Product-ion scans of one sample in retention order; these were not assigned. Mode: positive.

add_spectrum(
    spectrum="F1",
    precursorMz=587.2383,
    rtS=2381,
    x=[211.191, 212.270, 330.387, 340.074, 341.081, 342.045, 447.525, 457.342, 474.549, 475.575, 502.211, 515.599, 527.125, 529.584, 551.420, 568.514, 569.537, 570.281],
    y=[0.25, 0.06, 0.02, 0.04, 0.06, 0.16, 0.11, 0.02, 0.14, 0.07, 0.04, 0.02, 0.03, 0.07, 0.03, 0.12, 0.36, 1.00]
)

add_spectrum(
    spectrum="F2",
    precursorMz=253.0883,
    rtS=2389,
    x=[59.047, 128.997, 137.080, 138.109, 151.030, 169.050, 177.029, 178.112, 192.947, 194.189, 194.996, 196.151, 207.195, 211.121, 217.101, 218.183, 235.179, 236.292],
    y=[0.30, 0.06, 0.06, 0.09, 0.08, 0.14, 0.10, 0.10, 0.41, 0.05, 0.68, 0.23, 0.14, 0.65, 0.15, 0.07, 1.00, 0.18]
)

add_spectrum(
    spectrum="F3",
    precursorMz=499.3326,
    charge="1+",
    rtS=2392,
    x=[387.208, 443.271, 499.334],
    y=[0.14, 1.00, 0.15]
)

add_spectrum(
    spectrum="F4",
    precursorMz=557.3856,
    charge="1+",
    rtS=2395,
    x=[276.192, 409.218, 425.400, 441.539, 469.384, 472.161, 473.090, 474.330, 475.503, 499.673, 501.411, 513.865, 521.145, 521.932, 528.764, 539.333, 540.522, 549.704],
    y=[0.07, 0.07, 0.06, 0.08, 0.11, 0.12, 0.13, 0.06, 0.11, 0.17, 0.16, 0.06, 0.07, 0.12, 0.06, 1.00, 0.55, 0.07]
)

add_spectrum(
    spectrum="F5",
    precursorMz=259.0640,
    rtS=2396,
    x=[92.991, 114.913, 156.960, 189.166, 217.018, 259.065],
    y=[0.02, 0.06, 0.06, 0.02, 0.09, 1.00]
)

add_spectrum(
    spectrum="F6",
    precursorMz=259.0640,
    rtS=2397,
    x=[90.110, 109.063, 147.023, 155.172, 156.951, 163.122, 185.189, 199.063, 200.079, 201.170, 203.048, 211.050, 217.105, 229.260, 232.173, 240.117, 241.158, 242.125],
    y=[0.28, 0.21, 0.17, 0.16, 0.26, 0.17, 0.19, 0.36, 0.17, 0.79, 0.36, 0.19, 0.50, 0.41, 0.16, 0.31, 1.00, 0.49]
)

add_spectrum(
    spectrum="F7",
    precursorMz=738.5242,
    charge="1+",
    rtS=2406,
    x=[92.957, 107.100, 115.896, 134.155, 184.073, 250.821, 297.871, 331.168, 343.796, 432.031, 582.287, 669.550],
    y=[0.20, 0.22, 0.23, 0.23, 1.00, 0.22, 0.24, 0.21, 0.23, 0.26, 0.22, 0.26]
)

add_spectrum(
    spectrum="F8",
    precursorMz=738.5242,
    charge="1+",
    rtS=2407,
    x=[184.179, 409.193, 437.415, 597.597, 614.711, 615.673, 640.680, 641.676, 653.741, 664.417, 678.750, 679.595, 680.504, 694.617, 695.692, 704.023, 720.709, 721.651],
    y=[0.14, 0.21, 0.19, 1.00, 0.17, 0.26, 0.25, 0.14, 0.32, 0.12, 0.19, 0.22, 0.21, 0.28, 0.18, 0.13, 0.74, 0.32]
)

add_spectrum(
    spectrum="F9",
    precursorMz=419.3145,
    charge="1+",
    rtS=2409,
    x=[71.017, 85.049, 113.037, 126.994, 141.092, 148.932, 166.948, 261.062, 273.037, 275.079, 289.132, 293.147, 401.349],
    y=[0.10, 0.21, 0.02, 0.68, 0.02, 0.23, 0.01, 0.04, 0.01, 1.00, 0.04, 0.42, 0.03]
)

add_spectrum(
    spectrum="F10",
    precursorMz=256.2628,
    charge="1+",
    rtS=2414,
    x=[87.980, 102.114, 124.067, 130.093, 137.135, 144.132, 167.035, 182.096, 196.065, 197.057, 197.970, 210.201, 214.094, 221.283, 224.238, 238.239, 239.257, 240.004],
    y=[0.17, 0.17, 0.07, 0.07, 0.14, 0.08, 0.07, 0.07, 0.26, 0.13, 0.10, 0.09, 0.13, 0.38, 0.08, 0.73, 1.00, 0.11]
)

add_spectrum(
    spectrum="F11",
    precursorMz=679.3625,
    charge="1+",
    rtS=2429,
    x=[184.034, 441.767, 446.364, 481.075, 585.214, 594.164, 595.196, 618.543, 619.520, 621.032, 621.638, 623.460, 634.964, 643.514, 653.255, 660.754, 661.542, 662.499],
    y=[0.12, 0.13, 0.12, 0.11, 0.18, 0.15, 0.11, 0.28, 0.21, 0.11, 0.28, 0.16, 0.21, 0.19, 0.14, 0.28, 0.98, 1.00]
)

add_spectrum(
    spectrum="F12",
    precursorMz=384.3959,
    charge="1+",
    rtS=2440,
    x=[103.116, 155.018, 175.172, 223.175, 255.238, 270.278, 285.230, 300.202, 310.323, 321.202, 323.398, 324.299, 325.242, 326.180, 337.345, 354.859, 366.371, 367.439],
    y=[0.19, 0.07, 0.11, 0.05, 0.07, 0.07, 0.08, 0.06, 0.09, 0.05, 1.00, 0.08, 0.05, 0.09, 0.10, 0.06, 0.68, 0.43]
)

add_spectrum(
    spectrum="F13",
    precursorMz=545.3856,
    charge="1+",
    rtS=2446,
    x=[373.660, 394.762, 445.461, 457.412, 460.036, 461.357, 471.272, 474.440, 485.253, 486.593, 487.216, 499.666, 500.997, 503.667, 509.425, 526.639, 527.513, 528.524],
    y=[0.07, 0.10, 0.07, 0.07, 0.09, 0.07, 0.07, 0.08, 0.18, 0.11, 0.25, 0.08, 0.09, 0.07, 0.13, 0.12, 1.00, 0.22]
)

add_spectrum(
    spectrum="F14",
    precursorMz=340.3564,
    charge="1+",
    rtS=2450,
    x=[95.126, 97.003, 109.122, 111.114, 112.134, 123.018, 125.024, 248.286, 250.275, 266.291, 267.255, 268.278, 280.172, 284.291, 285.287, 286.297, 322.349, 323.225],
    y=[0.07, 0.13, 0.09, 0.04, 0.05, 0.04, 0.04, 0.09, 0.10, 0.21, 0.24, 0.71, 0.06, 1.00, 0.13, 0.83, 0.14, 0.14]
)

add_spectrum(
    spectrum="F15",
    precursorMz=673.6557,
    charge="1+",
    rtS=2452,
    x=[104.107, 112.100, 169.924, 184.073, 207.198, 247.841, 260.157, 299.293, 348.324, 349.661, 420.502, 482.967, 529.365, 556.381, 584.291, 617.766],
    y=[0.08, 0.05, 0.05, 0.72, 0.05, 0.06, 0.04, 0.05, 1.00, 0.06, 0.05, 0.05, 0.15, 0.07, 0.06, 0.05]
)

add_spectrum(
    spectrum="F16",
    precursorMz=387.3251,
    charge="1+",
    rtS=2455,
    x=[173.029, 187.098, 201.077, 202.104, 203.184, 215.199, 219.081, 243.152, 255.254, 327.175, 369.369, 370.285],
    y=[0.12, 0.02, 1.00, 0.02, 0.01, 0.01, 0.09, 0.05, 0.01, 0.01, 0.07, 0.02]
)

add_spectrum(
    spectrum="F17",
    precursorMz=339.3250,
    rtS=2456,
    x=[95.085, 97.101, 109.101, 111.117, 121.101, 123.117, 125.132, 135.117, 137.133, 139.112, 149.132, 151.148, 163.148, 165.164, 249.257, 267.268, 285.279, 339.322],
    y=[0.92, 0.52, 0.76, 0.30, 0.10, 0.43, 0.07, 0.10, 0.22, 0.06, 0.11, 0.11, 0.07, 0.06, 0.12, 0.38, 1.00, 0.99]
)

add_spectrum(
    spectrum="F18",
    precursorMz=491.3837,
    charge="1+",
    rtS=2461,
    x=[193.147, 239.158, 349.197, 357.311, 403.375, 415.379, 431.383, 433.318, 434.137, 435.321, 445.510, 446.656, 449.496, 455.540, 459.503, 463.678, 473.464, 474.421],
    y=[0.05, 0.10, 0.04, 0.07, 0.04, 0.06, 0.25, 0.32, 0.04, 0.05, 0.04, 0.04, 0.08, 0.12, 0.06, 0.05, 1.00, 0.23]
)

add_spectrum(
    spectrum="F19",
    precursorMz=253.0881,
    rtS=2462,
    x=[59.022, 113.053, 137.061, 139.066, 151.091, 177.115, 178.093, 179.138, 193.050, 194.088, 194.948, 196.134, 196.985, 207.261, 210.960, 217.180, 235.189, 236.198],
    y=[0.30, 0.04, 0.07, 0.08, 0.07, 0.07, 0.06, 0.06, 0.49, 0.07, 0.78, 0.18, 0.05, 0.11, 0.79, 0.13, 1.00, 0.24]
)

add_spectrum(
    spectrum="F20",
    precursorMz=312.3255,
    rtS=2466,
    x=[81.008, 87.050, 111.068, 180.168, 183.162, 226.259, 238.201, 252.191, 253.273, 254.211, 255.213, 257.300, 269.298, 271.237, 276.308, 280.217, 294.237, 295.218],
    y=[0.06, 0.07, 0.13, 0.06, 0.06, 0.12, 0.12, 0.19, 0.11, 0.12, 0.07, 0.17, 0.06, 0.12, 0.10, 0.11, 1.00, 0.46]
)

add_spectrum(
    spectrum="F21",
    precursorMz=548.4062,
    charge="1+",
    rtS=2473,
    x=[172.999, 210.228, 227.222, 394.438, 395.438, 505.517, 530.439, 531.477],
    y=[0.02, 0.04, 0.02, 0.36, 0.02, 0.03, 1.00, 0.16]
)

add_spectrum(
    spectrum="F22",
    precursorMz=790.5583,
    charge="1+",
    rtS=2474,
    x=[184.102, 199.070, 357.416, 406.432, 435.384, 453.331, 463.307, 481.361, 591.670, 605.663, 606.300, 649.710, 731.536, 732.877, 772.675, 773.591],
    y=[0.02, 0.01, 0.02, 0.02, 0.21, 0.01, 0.09, 0.01, 0.02, 1.00, 0.02, 0.07, 0.01, 0.01, 0.05, 0.03]
)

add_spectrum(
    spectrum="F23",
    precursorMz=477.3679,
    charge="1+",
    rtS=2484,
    x=[150.927, 207.253, 231.217, 283.186, 365.391, 393.234, 417.403, 418.350, 419.380, 421.344, 432.664, 433.522, 435.406, 441.518, 442.442, 459.423, 460.442, 469.105],
    y=[0.04, 0.05, 0.04, 0.06, 0.04, 0.04, 0.10, 0.06, 0.15, 0.05, 0.06, 0.04, 0.08, 0.07, 0.04, 1.00, 0.45, 0.08]
)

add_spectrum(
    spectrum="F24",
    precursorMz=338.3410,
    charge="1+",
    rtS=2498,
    x=[95.069, 97.078, 109.070, 123.033, 170.138, 198.220, 212.149, 226.211, 240.259, 254.311, 265.228, 268.169, 282.278, 296.225, 303.272, 320.253, 321.319, 338.336],
    y=[0.03, 0.03, 0.03, 0.04, 0.03, 0.03, 0.04, 0.06, 0.09, 0.09, 0.03, 0.07, 0.04, 0.03, 0.28, 0.14, 0.54, 1.00]
)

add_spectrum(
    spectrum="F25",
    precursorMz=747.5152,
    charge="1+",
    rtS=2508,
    x=[118.144, 124.937, 125.000, 128.954, 142.947, 170.977, 184.073, 185.077, 187.882, 234.918, 280.316, 394.031, 446.035, 463.219, 465.235, 507.535, 695.370],
    y=[0.03, 0.07, 0.04, 0.04, 0.03, 0.03, 1.00, 0.15, 0.03, 0.03, 0.03, 0.03, 0.03, 0.23, 0.10, 0.03, 0.03]
)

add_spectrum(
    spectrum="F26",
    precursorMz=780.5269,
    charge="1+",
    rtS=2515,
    x=[184.012, 389.272, 455.398, 517.557, 639.528, 650.641, 693.779, 711.249, 720.557, 721.624, 722.569, 723.525, 724.549, 744.702, 745.632, 750.446, 762.689, 763.592],
    y=[0.66, 0.16, 0.15, 0.19, 0.91, 0.26, 0.24, 0.15, 0.31, 1.00, 0.26, 0.14, 0.18, 0.14, 0.20, 0.20, 0.65, 0.41]
)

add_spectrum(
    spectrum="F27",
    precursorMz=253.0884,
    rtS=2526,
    x=[58.978, 111.027, 125.063, 138.128, 139.077, 165.170, 168.995, 177.003, 178.184, 179.071, 192.995, 194.982, 196.034, 207.253, 210.973, 217.239, 235.132, 236.217],
    y=[0.34, 0.05, 0.05, 0.09, 0.04, 0.04, 0.05, 0.07, 0.08, 0.05, 0.37, 0.68, 0.20, 0.12, 0.62, 0.05, 1.00, 0.17]
)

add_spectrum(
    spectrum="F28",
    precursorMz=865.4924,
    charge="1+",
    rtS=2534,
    x=[463.284, 464.340, 481.295, 509.257, 510.263, 511.352, 527.364, 561.299, 791.532, 847.577, 848.552],
    y=[0.48, 0.07, 0.01, 1.00, 0.21, 0.01, 0.06, 0.02, 0.01, 0.06, 0.02]
)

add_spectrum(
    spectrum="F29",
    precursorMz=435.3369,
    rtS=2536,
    x=[84.983, 99.037, 127.054, 128.038, 141.066, 142.132, 276.133, 277.099, 289.286, 290.137, 291.181, 295.207, 309.260, 321.047, 322.890, 377.438, 417.316, 418.440],
    y=[0.27, 0.15, 0.41, 0.34, 0.33, 0.37, 0.25, 0.24, 0.20, 0.24, 0.44, 0.19, 0.18, 0.13, 0.15, 0.37, 1.00, 0.21]
)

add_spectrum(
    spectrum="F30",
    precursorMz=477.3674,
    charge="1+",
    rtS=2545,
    x=[231.197, 319.227, 350.059, 370.910, 393.423, 401.295, 405.276, 417.374, 419.442, 421.329, 431.500, 435.312, 436.456, 441.450, 459.376, 460.346, 461.283, 469.131],
    y=[0.05, 0.04, 0.05, 0.04, 0.06, 0.04, 0.04, 0.11, 0.14, 0.10, 0.04, 0.07, 0.08, 0.05, 1.00, 0.38, 0.07, 0.04]
)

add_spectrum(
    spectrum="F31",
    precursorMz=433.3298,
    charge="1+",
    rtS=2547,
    x=[83.066, 99.074, 127.011, 141.047, 148.959, 166.949, 273.192, 275.063, 289.155, 293.151, 307.186, 321.062, 323.004, 415.470, 416.352],
    y=[0.02, 0.24, 0.89, 0.93, 0.11, 0.03, 0.01, 0.92, 1.00, 0.30, 0.31, 0.02, 0.02, 0.04, 0.01]
)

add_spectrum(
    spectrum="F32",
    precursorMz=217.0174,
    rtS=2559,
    x=[83.050, 111.074, 114.042, 115.032, 132.988, 147.142, 155.053, 156.067, 157.022, 157.996, 159.151, 173.013, 173.864, 175.056, 175.993, 193.997, 199.027, 200.118],
    y=[0.04, 0.03, 0.05, 0.06, 0.05, 0.10, 0.46, 0.05, 1.00, 0.06, 0.03, 0.58, 0.04, 0.13, 0.10, 0.03, 0.57, 0.06]
)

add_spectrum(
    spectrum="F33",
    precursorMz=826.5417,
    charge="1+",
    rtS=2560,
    x=[222.065, 341.362, 441.474, 442.422, 487.393, 605.725, 606.464, 627.658, 641.649, 685.623, 723.576, 725.770, 728.738, 739.625, 741.181, 783.741, 808.710, 809.646],
    y=[0.16, 0.06, 0.05, 0.06, 0.07, 0.07, 0.06, 1.00, 0.19, 0.07, 0.06, 0.22, 0.11, 0.10, 0.08, 0.04, 0.68, 0.09]
)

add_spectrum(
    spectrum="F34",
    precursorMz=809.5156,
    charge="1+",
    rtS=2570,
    x=[146.981, 184.073, 185.077, 190.217, 222.871, 366.148, 455.664, 561.090, 590.320, 591.313, 600.513, 601.274, 624.503, 775.305],
    y=[0.04, 1.00, 0.08, 0.04, 0.04, 0.04, 0.04, 0.04, 0.07, 0.07, 0.04, 0.04, 0.06, 0.04]
)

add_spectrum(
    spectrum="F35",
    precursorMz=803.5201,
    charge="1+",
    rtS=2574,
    x=[97.100, 121.101, 155.011, 184.073, 185.076, 190.060, 211.148, 265.253, 269.226, 293.226, 311.236, 339.289, 367.264, 385.274, 386.334, 437.027, 465.241, 803.523],
    y=[0.03, 0.03, 0.06, 0.34, 0.03, 0.02, 0.02, 0.03, 0.05, 0.09, 0.18, 1.00, 0.03, 0.19, 0.02, 0.02, 0.05, 0.08]
)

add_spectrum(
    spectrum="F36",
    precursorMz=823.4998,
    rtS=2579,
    x=[325.163, 326.218, 368.179, 369.169, 382.263, 383.179, 386.204, 387.211, 586.409, 587.415, 588.510, 589.481, 602.491, 604.398, 605.416, 766.494, 767.548, 805.642],
    y=[0.04, 0.04, 0.22, 0.15, 0.07, 0.06, 0.16, 0.12, 0.48, 1.00, 0.03, 0.07, 0.03, 0.22, 0.48, 0.11, 0.47, 0.03]
)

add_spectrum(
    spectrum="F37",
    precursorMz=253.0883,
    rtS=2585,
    x=[59.065, 98.118, 123.020, 150.978, 165.065, 169.045, 175.086, 178.219, 179.117, 189.074, 192.976, 195.001, 196.200, 207.123, 210.985, 217.160, 235.135, 236.228],
    y=[0.45, 0.06, 0.03, 0.05, 0.04, 0.04, 0.05, 0.04, 0.04, 0.05, 0.36, 0.69, 0.28, 0.14, 0.68, 0.18, 1.00, 0.16]
)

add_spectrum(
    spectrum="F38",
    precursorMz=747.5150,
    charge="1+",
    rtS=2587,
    x=[136.036, 139.144, 184.073, 185.078, 227.816, 263.150, 361.435, 368.960, 444.170, 463.222, 464.407, 528.019, 543.465, 554.287, 564.467, 568.027, 662.185, 708.336],
    y=[0.03, 0.03, 1.00, 0.11, 0.03, 0.03, 0.03, 0.03, 0.03, 0.06, 0.03, 0.03, 0.03, 0.03, 0.08, 0.03, 0.03, 0.03]
)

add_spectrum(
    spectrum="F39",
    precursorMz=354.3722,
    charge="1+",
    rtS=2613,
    x=[74.084, 97.127, 98.004, 103.017, 116.058, 144.082, 175.101, 264.265, 267.009, 285.195, 294.253, 295.260, 296.106, 298.111, 310.279, 312.321, 336.242, 337.239],
    y=[0.04, 0.03, 0.03, 1.00, 0.03, 0.05, 0.60, 0.03, 0.10, 0.04, 0.08, 0.04, 0.03, 0.04, 0.03, 0.43, 0.37, 0.54]
)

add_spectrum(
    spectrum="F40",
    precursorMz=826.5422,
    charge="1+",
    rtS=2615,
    x=[94.911, 139.179, 140.877, 184.073, 202.876, 212.927, 222.014, 226.940, 341.306, 344.166, 385.379, 391.819, 441.243, 468.331, 605.545, 627.535, 736.959, 742.941],
    y=[0.05, 0.05, 0.06, 1.00, 0.06, 0.05, 0.36, 0.07, 0.08, 0.06, 0.05, 0.05, 0.07, 0.05, 0.11, 0.15, 0.05, 0.07]
)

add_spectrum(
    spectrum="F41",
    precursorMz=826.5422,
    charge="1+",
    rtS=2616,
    x=[184.036, 221.999, 269.211, 488.277, 589.332, 627.569, 641.606, 673.484, 685.605, 725.691, 742.323, 756.572, 767.670, 782.688, 790.588, 808.028, 808.817, 817.946],
    y=[0.11, 0.08, 0.06, 0.04, 0.05, 1.00, 0.12, 0.04, 0.05, 0.11, 0.05, 0.03, 0.10, 0.04, 0.07, 0.03, 0.38, 0.03]
)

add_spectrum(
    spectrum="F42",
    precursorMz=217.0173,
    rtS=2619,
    x=[111.011, 114.087, 115.085, 129.036, 130.097, 133.172, 155.025, 157.020, 158.014, 158.981, 161.109, 172.948, 175.058, 176.012, 184.140, 193.901, 198.125, 199.043],
    y=[0.08, 0.13, 0.05, 0.04, 0.02, 0.03, 0.40, 1.00, 0.13, 0.05, 0.09, 0.59, 0.09, 0.16, 0.03, 0.03, 0.05, 0.59]
)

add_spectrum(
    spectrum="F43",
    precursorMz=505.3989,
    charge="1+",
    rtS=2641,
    x=[205.236, 281.096, 323.355, 385.429, 387.450, 389.408, 393.436, 407.394, 408.206, 411.405, 429.388, 445.443, 446.394, 447.401, 459.382, 487.432, 488.437, 496.781],
    y=[0.04, 0.05, 0.04, 0.05, 0.05, 0.05, 0.05, 0.08, 0.07, 0.05, 0.07, 0.33, 0.06, 0.16, 0.06, 1.00, 0.37, 0.28]
)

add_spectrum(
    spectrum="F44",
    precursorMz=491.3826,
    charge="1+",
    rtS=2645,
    x=[109.072, 123.043, 149.101, 154.989, 270.244, 305.273, 392.382, 417.430, 429.524, 431.434, 433.454, 435.519, 437.427, 446.469, 447.431, 455.512, 473.480, 474.511],
    y=[0.04, 0.03, 0.03, 0.23, 0.05, 0.04, 0.03, 0.08, 0.04, 0.17, 0.16, 0.04, 0.04, 0.05, 0.05, 0.10, 1.00, 0.21]
)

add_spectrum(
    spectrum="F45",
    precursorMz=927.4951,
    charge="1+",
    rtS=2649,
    x=[268.935, 286.969, 288.006, 509.388, 663.608, 664.634, 667.660, 671.345, 685.465, 765.585, 842.596, 867.655, 908.774, 909.677],
    y=[0.01, 1.00, 0.03, 0.02, 0.10, 0.02, 0.02, 0.04, 0.01, 0.02, 0.07, 0.02, 0.01, 0.03]
)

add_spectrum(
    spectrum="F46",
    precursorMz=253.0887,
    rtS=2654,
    x=[59.077, 97.059, 122.964, 137.026, 138.077, 141.138, 151.060, 169.012, 192.965, 195.028, 196.164, 197.208, 207.068, 210.990, 217.162, 225.218, 235.124, 236.163],
    y=[0.44, 0.05, 0.08, 0.08, 0.12, 0.04, 0.05, 0.10, 0.38, 0.84, 0.12, 0.05, 0.07, 0.66, 0.19, 0.11, 1.00, 0.16]
)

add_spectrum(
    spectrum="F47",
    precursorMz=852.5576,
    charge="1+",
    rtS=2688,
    x=[184.037, 287.004, 406.485, 469.530, 485.403, 597.412, 620.613, 634.401, 653.743, 667.722, 694.607, 711.629, 765.510, 792.715, 793.621, 816.719, 834.692, 835.613],
    y=[0.15, 0.55, 0.48, 0.12, 0.11, 0.10, 0.08, 0.10, 0.45, 0.13, 0.09, 0.10, 0.52, 0.34, 0.37, 0.14, 1.00, 0.12]
)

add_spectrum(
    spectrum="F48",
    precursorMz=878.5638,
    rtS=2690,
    x=[269.126, 286.928, 305.100, 461.168, 518.540, 577.749, 578.772, 579.721, 597.335, 605.714, 615.587, 679.525, 791.474, 818.562, 819.696, 820.646, 860.542, 861.474],
    y=[0.04, 1.00, 0.03, 0.02, 0.03, 0.03, 0.02, 0.04, 0.02, 0.04, 0.03, 0.03, 0.05, 0.05, 0.08, 0.03, 0.11, 0.09]
)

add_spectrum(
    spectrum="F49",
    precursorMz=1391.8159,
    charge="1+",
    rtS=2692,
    x=[513.291, 654.728, 862.972, 903.784, 904.587, 905.710, 922.318, 1008.788, 1102.218, 1109.617, 1179.936, 1245.677, 1286.556, 1296.641, 1318.176, 1347.969, 1373.909, 1377.060],
    y=[0.36, 0.13, 0.12, 0.32, 0.19, 0.12, 0.16, 0.13, 0.23, 0.11, 0.11, 0.14, 0.13, 0.16, 0.12, 0.14, 1.00, 0.15]
)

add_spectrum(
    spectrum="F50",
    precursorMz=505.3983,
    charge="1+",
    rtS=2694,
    x=[299.098, 352.193, 377.359, 383.247, 423.460, 428.522, 431.454, 433.438, 435.394, 444.329, 445.526, 448.457, 449.538, 470.349, 487.383, 488.474, 489.282, 496.917],
    y=[0.06, 0.06, 0.05, 0.05, 0.07, 0.07, 0.08, 0.05, 0.10, 0.09, 0.05, 0.09, 0.07, 0.08, 1.00, 0.14, 0.08, 0.23]
)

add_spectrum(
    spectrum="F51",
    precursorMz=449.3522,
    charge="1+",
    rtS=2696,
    x=[99.057, 100.066, 123.058, 141.075, 142.091, 143.183, 148.946, 151.014, 289.235, 290.190, 291.156, 307.262, 308.222, 309.217, 389.353, 413.474, 431.420, 432.484],
    y=[0.22, 0.14, 0.10, 0.96, 0.65, 0.22, 0.09, 0.10, 0.13, 0.54, 0.47, 0.26, 0.92, 1.00, 0.10, 0.10, 0.80, 0.09]
)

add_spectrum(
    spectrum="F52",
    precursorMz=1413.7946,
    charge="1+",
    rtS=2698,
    x=[388.122, 550.174, 551.178, 552.189, 553.193, 696.232, 697.236, 738.549, 739.553, 885.610, 900.602, 901.605, 902.609, 1250.743, 1265.738, 1266.737, 1267.737, 1413.794],
    y=[0.06, 0.12, 0.06, 0.08, 0.04, 0.17, 0.14, 0.05, 0.08, 0.06, 0.08, 0.17, 0.05, 0.07, 0.07, 0.63, 0.28, 1.00]
)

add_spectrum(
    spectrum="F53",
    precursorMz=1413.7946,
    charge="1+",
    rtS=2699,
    x=[696.390, 901.743, 1266.832, 1267.815, 1413.774],
    y=[0.01, 0.01, 0.06, 0.04, 1.00]
)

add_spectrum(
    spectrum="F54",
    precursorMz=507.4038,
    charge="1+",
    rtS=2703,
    x=[252.247, 253.294, 328.662, 329.378, 335.139, 409.354, 417.489, 431.429, 435.224, 445.525, 447.398, 448.300, 449.327, 450.054, 471.491, 488.659, 489.449, 490.482],
    y=[0.07, 0.07, 0.05, 0.06, 0.05, 0.07, 0.05, 0.05, 0.05, 0.06, 0.18, 0.05, 0.10, 0.11, 0.10, 0.09, 1.00, 0.28]
)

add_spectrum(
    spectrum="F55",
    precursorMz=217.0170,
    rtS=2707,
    x=[111.038, 119.076, 129.095, 143.098, 147.110, 147.988, 155.047, 156.142, 157.035, 158.117, 159.143, 173.057, 176.017, 189.241, 193.991, 198.162, 199.089, 200.030],
    y=[0.02, 0.04, 0.07, 0.03, 0.02, 0.04, 0.39, 0.02, 1.00, 0.08, 0.06, 0.63, 0.10, 0.04, 0.02, 0.10, 0.43, 0.10]
)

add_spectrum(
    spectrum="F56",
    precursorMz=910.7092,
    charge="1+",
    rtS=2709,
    x=[267.156, 339.373, 340.415, 349.091, 649.765, 650.601, 706.163, 718.883, 760.723, 811.782, 823.716, 850.835, 851.762, 852.708, 854.521, 874.740, 892.779, 893.679],
    y=[0.12, 0.18, 0.12, 0.09, 0.19, 1.00, 0.13, 0.12, 0.14, 0.17, 0.13, 0.16, 0.10, 0.12, 0.09, 0.14, 0.42, 0.34]
)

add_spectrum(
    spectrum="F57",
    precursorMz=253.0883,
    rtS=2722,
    x=[58.967, 123.045, 138.086, 139.104, 140.158, 169.021, 177.080, 178.142, 179.143, 192.939, 195.026, 196.211, 207.172, 209.199, 210.957, 217.150, 235.180, 236.256],
    y=[0.42, 0.05, 0.07, 0.05, 0.06, 0.07, 0.05, 0.06, 0.04, 0.48, 0.90, 0.16, 0.08, 0.05, 0.65, 0.22, 1.00, 0.14]
)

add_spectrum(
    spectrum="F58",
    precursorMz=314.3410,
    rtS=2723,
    x=[81.089, 95.080, 96.073, 97.078, 123.149, 163.112, 209.192, 240.131, 241.163, 251.052, 254.232, 257.282, 258.252, 272.149, 274.057, 279.261, 296.309, 297.317],
    y=[0.03, 0.02, 0.03, 0.02, 0.02, 0.01, 0.02, 0.03, 0.01, 0.02, 0.06, 0.03, 0.05, 0.07, 0.01, 0.03, 1.00, 0.22]
)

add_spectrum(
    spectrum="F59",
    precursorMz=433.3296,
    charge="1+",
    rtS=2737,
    x=[85.077, 99.037, 127.011, 141.079, 148.947, 239.074, 275.078, 289.108, 293.245, 307.249, 320.915, 322.926, 359.384, 373.385, 375.350, 383.341, 415.415, 416.345],
    y=[0.21, 0.11, 0.40, 0.40, 0.69, 0.02, 1.00, 0.80, 0.14, 0.13, 0.09, 0.04, 0.02, 0.02, 0.02, 0.02, 0.17, 0.07]
)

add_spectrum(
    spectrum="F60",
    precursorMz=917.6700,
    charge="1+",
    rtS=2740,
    x=[469.336, 470.359, 471.345, 700.448, 899.554],
    y=[0.58, 1.00, 0.64, 0.01, 0.02]
)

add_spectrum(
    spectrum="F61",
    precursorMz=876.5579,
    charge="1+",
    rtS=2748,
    x=[462.932, 577.593, 648.293, 690.911, 691.812, 700.639, 768.083, 775.752, 789.603, 791.642, 792.442, 816.573, 817.550, 818.662, 820.459, 845.298, 858.615, 859.651],
    y=[0.12, 0.25, 0.14, 0.14, 1.00, 0.27, 0.10, 0.09, 0.20, 0.65, 0.12, 0.25, 0.20, 0.15, 0.20, 0.12, 0.41, 0.20]
)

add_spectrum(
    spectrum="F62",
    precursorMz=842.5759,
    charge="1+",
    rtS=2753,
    x=[262.232, 393.184, 463.379, 469.501, 487.410, 511.421, 518.688, 643.752, 657.643, 662.559, 680.763, 700.572, 752.874, 768.713, 783.834, 785.060, 824.791, 825.678],
    y=[0.29, 0.23, 0.42, 0.22, 0.20, 0.20, 1.00, 0.28, 0.86, 0.18, 0.33, 0.46, 0.12, 0.13, 0.31, 0.13, 0.64, 0.18]
)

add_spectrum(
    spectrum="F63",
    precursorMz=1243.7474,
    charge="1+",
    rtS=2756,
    x=[336.157, 366.225, 518.815, 581.547, 600.793, 698.734, 723.888, 781.713, 824.428, 860.920, 929.607, 953.209, 957.745, 1001.828, 1076.539, 1081.959, 1112.712, 1225.937],
    y=[0.35, 0.62, 0.18, 0.23, 0.22, 0.53, 0.18, 0.20, 0.20, 1.00, 0.57, 0.21, 0.36, 0.21, 0.34, 0.68, 0.44, 0.37]
)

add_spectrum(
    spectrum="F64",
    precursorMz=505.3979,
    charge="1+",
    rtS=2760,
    x=[134.951, 174.976, 279.188, 289.257, 337.369, 362.193, 417.488, 445.399, 448.329, 450.525, 459.197, 460.479, 475.468, 486.809, 487.523, 488.557, 493.543, 497.395],
    y=[0.10, 0.12, 0.09, 0.22, 0.10, 0.14, 0.17, 0.21, 0.09, 0.09, 0.19, 0.15, 0.09, 0.61, 1.00, 0.16, 0.36, 0.82]
)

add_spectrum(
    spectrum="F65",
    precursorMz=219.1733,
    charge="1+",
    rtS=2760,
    x=[63.039, 89.064, 95.122, 110.990, 118.983, 131.064, 135.038, 145.040, 149.118, 159.122, 163.202, 177.090, 178.015, 191.181, 201.141, 202.167, 203.141],
    y=[0.02, 0.02, 0.03, 0.02, 0.01, 0.03, 0.10, 0.03, 0.10, 0.06, 0.21, 0.08, 0.02, 0.16, 0.14, 0.12, 1.00]
)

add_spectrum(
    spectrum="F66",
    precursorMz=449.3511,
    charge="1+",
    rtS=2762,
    x=[85.036, 86.046, 99.079, 100.094, 141.047, 142.070, 143.084, 149.073, 150.031, 151.047, 288.343, 289.207, 290.167, 291.218, 307.218, 308.217, 309.191, 431.418],
    y=[0.42, 0.22, 0.34, 0.19, 1.00, 0.84, 0.20, 0.05, 0.05, 0.05, 0.04, 0.32, 0.84, 0.87, 0.09, 0.38, 0.47, 0.21]
)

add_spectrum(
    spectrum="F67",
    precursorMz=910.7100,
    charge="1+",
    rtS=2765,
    x=[283.054, 285.045, 474.182, 550.448, 626.748, 628.568, 647.550, 648.618, 649.640, 650.613, 651.630, 692.382, 693.434, 723.668, 808.676, 850.584, 892.603, 893.688],
    y=[0.26, 0.08, 0.18, 0.05, 0.12, 0.10, 0.08, 0.81, 0.48, 1.00, 0.20, 0.18, 0.06, 0.10, 0.06, 0.06, 0.22, 0.16]
)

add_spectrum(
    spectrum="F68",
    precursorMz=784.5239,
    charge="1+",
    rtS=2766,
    x=[95.085, 120.966, 146.982, 184.073, 203.143, 203.179, 219.174, 220.178, 260.164, 313.274, 339.290, 340.293, 347.179, 437.337, 446.236, 459.246, 460.254, 599.504],
    y=[0.03, 0.04, 0.04, 1.00, 0.07, 0.03, 0.19, 0.10, 0.03, 0.19, 0.04, 0.03, 0.03, 0.03, 0.03, 0.03, 0.03, 0.16]
)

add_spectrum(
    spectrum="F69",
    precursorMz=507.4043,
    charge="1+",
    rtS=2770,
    x=[253.019, 261.158, 323.259, 407.300, 409.350, 419.485, 435.452, 445.487, 447.412, 448.371, 449.811, 451.034, 461.551, 465.519, 471.408, 488.598, 489.427, 490.536],
    y=[0.04, 0.04, 0.04, 0.04, 0.05, 0.05, 0.04, 0.03, 0.25, 0.06, 0.37, 0.05, 0.12, 0.08, 0.11, 0.10, 1.00, 0.18]
)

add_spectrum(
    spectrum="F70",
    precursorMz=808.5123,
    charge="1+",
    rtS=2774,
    x=[152.007, 153.011, 219.175, 220.178, 241.157, 242.160, 370.174, 371.177, 372.180, 588.342, 589.344, 590.348, 808.514],
    y=[0.22, 0.02, 0.13, 0.06, 0.12, 0.06, 0.49, 0.35, 0.05, 0.15, 0.37, 0.10, 1.00]
)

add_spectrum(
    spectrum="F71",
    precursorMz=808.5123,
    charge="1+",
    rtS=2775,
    x=[241.096, 242.128, 370.207, 371.202, 372.188, 588.476, 589.429, 590.422, 623.573, 723.716],
    y=[0.08, 0.04, 0.48, 0.35, 0.06, 0.43, 1.00, 0.28, 0.02, 0.07]
)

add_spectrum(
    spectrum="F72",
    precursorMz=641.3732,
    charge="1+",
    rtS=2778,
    x=[183.071, 194.170, 195.089, 295.222, 469.469, 483.416, 517.585, 540.631, 565.534, 566.594, 568.427, 581.576, 583.456, 598.638, 609.610, 622.606, 623.556, 624.602],
    y=[0.03, 0.04, 0.16, 0.03, 0.06, 0.03, 1.00, 0.05, 0.03, 0.03, 0.03, 0.03, 0.13, 0.04, 0.04, 0.11, 0.35, 0.43]
)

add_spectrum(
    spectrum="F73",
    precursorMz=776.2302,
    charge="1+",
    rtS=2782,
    x=[183.993, 281.096, 297.041, 355.118, 371.122, 389.020, 429.089, 445.098, 503.116, 519.208, 577.684, 591.626, 716.600, 717.505, 739.938, 741.145, 757.999, 758.765],
    y=[0.42, 0.21, 0.10, 0.23, 0.33, 0.09, 0.34, 0.31, 0.58, 0.14, 0.16, 0.14, 0.09, 0.10, 0.08, 1.00, 0.07, 0.27]
)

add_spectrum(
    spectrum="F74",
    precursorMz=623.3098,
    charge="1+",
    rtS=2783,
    x=[249.255, 267.249, 313.313, 322.071, 339.211, 433.311, 511.378, 547.286, 549.590, 562.326, 563.527, 565.534, 566.406, 567.431, 604.596, 605.718, 606.424, 607.565],
    y=[0.04, 1.00, 0.05, 0.59, 0.09, 0.04, 0.17, 0.04, 0.05, 0.06, 0.14, 0.17, 0.05, 0.73, 0.24, 0.72, 0.99, 0.04]
)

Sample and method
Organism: Homo sapiens
Mass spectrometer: LTQ Orbitrap Velos
This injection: time: 24 hours; material: Calu-3 2B4 cells; treatment: mock infection; method: lipidomics, positive mode
Study: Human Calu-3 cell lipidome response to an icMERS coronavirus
